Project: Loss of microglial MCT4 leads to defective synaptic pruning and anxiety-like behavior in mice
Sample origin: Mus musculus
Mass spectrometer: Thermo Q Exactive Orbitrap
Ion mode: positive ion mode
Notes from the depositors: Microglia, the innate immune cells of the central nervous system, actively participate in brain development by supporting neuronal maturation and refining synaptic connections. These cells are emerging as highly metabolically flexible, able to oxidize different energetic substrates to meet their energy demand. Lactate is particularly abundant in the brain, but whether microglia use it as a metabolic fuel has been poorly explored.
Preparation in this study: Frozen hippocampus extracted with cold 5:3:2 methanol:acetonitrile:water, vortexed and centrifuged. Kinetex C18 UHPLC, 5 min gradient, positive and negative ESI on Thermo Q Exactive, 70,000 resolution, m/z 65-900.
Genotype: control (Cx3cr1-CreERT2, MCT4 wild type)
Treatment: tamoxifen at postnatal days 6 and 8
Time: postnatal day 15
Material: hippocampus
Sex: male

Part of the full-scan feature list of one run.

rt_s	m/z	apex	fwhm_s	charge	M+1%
217	90.977	1.4e5	12	-	-
217	104.107	9.0e4	2	1	5
217	114.066	5.4e4	3	1	5
217	74.097	4.6e4	7	-	-
217	122.925	3.5e4	3	-	-
217	86.097	3.3e4	3	-	-
217	79.990	2.8e4	5	-	-
217	401.342	9.0e3	2	-	-
217	258.899	9.0e3	3	-	-
217	290.847	6.7e3	6	-	-
217	152.022	5.8e3	3	-	-
217	124.923	5.4e3	3	-	-
217	81.393	4.9e3	5	-	-
217	796.526	3.8e3	7	1	52
217	179.064	3.2e3	3	-	-
217	494.810	3.0e3	3	-	-
217	478.836	2.8e3	8	-	-
217	760.657	2.6e3	5	-	-
217	861.620	2.2e3	3	-	-
217	152.057	2.1e3	6	-	-
217	130.098	2.1e3	10	-	-
217	326.887	2.0e3	7	-	-
217	731.542	1.8e3	11	-	-
217	74.071	2.8e4	3	-	-
217	388.306	2.6e3	6	-	-
217	90.176	2.1e3	11	-	-
217	89.507	1.9e3	4	-	-
218	833.084	2.4e3	4	-	-
218	69.045	2.5e5	4	-	-
218	81.393	4.5e3	6	-	-
218	85.048	2.4e3	6	-	-
219	882.501	2.4e3	8	-	-
220	81.045	1.6e5	2	1	5
220	100.063	6.7e4	3	-	-
220	85.040	6.3e4	2	-	-
220	99.055	6.3e4	3	-	-
220	140.082	4.1e4	3	-	-
220	179.093	1.5e4	2	-	-
220	98.071	1.2e4	3	-	-
220	148.087	3.4e3	6	-	-
221	702.214	3.4e3	3	-	-
222	170.097	2.8e5	3	-	-
222	84.057	1.1e4	5	-	-
222	172.103	3.8e3	4	-	-
222	189.961	3.1e3	5	-	-
222	117.110	2.7e3	5	-	-
222	793.053	2.1e3	9	-	-
222	125.084	2.0e3	4	-	-
222	338.342	3.4e4	3	1	30
222	274.873	8.2e3	4	-	-
222	770.511	5.9e3	5	-	-
222	87.062	4.7e3	4	-	-
222	368.353	3.2e3	4	-	-
222	368.426	2.6e3	23	-	-
222	243.288	2.3e3	3	-	-
222	81.505	2.0e3	2	-	-
223	124.923	3.8e3	4	-	-
223	785.086	3.8e3	6	-	-
223	234.170	2.3e3	4	-	-
223	817.057	2.2e3	6	-	-
223	226.159	2.0e3	9	-	-
223	84.045	4.8e4	3	-	-
223	745.055	2.6e3	5	-	-
224	771.576	1.5e4	6	-	-
224	797.086	9.2e3	8	-	-
224	820.527	6.4e3	5	-	-
224	848.555	4.6e3	4	-	-
224	324.244	4.0e3	5	-	-
224	839.636	3.3e3	5	-	-
224	84.731	3.0e3	4	-	-
224	153.139	2.8e5	6	-	-
224	344.280	2.4e4	6	1	24
224	74.071	1.7e4	5	-	-
224	784.075	5.3e3	5	-	-
224	778.575	4.1e3	5	-	-
224	855.571	3.9e3	4	-	-
224	780.589	3.6e3	2	-	-
224	772.526	3.5e3	2	-	-
224	846.541	2.5e3	3	-	-
224	778.537	2.3e3	3	-	-
224	510.784	2.2e3	4	-	-
224	92.508	2.1e3	4	-	-
224	766.571	1.9e3	4	-	-
225	758.063	6.4e3	6	-	-
225	819.573	6.0e3	5	-	-
225	861.618	2.7e3	4	-	-
225	790.622	2.7e3	12	-	-
226	732.554	5.8e5	2	1	38
226	810.602	3.3e5	2	1	50
226	806.570	2.6e5	2	1	50
226	758.570	2.2e5	2	1	48
226	808.584	2.2e5	2	1	56
226	754.537	1.8e5	2	1	49
226	786.601	1.6e5	1	1	55
226	832.584	1.4e5	2	1	45
226	496.340	1.4e5	2	1	23
226	706.539	1.3e5	1	1	37
226	850.555	1.2e5	1	1	37
226	804.552	1.1e5	2	1	61
226	780.552	9.2e4	1	1	47
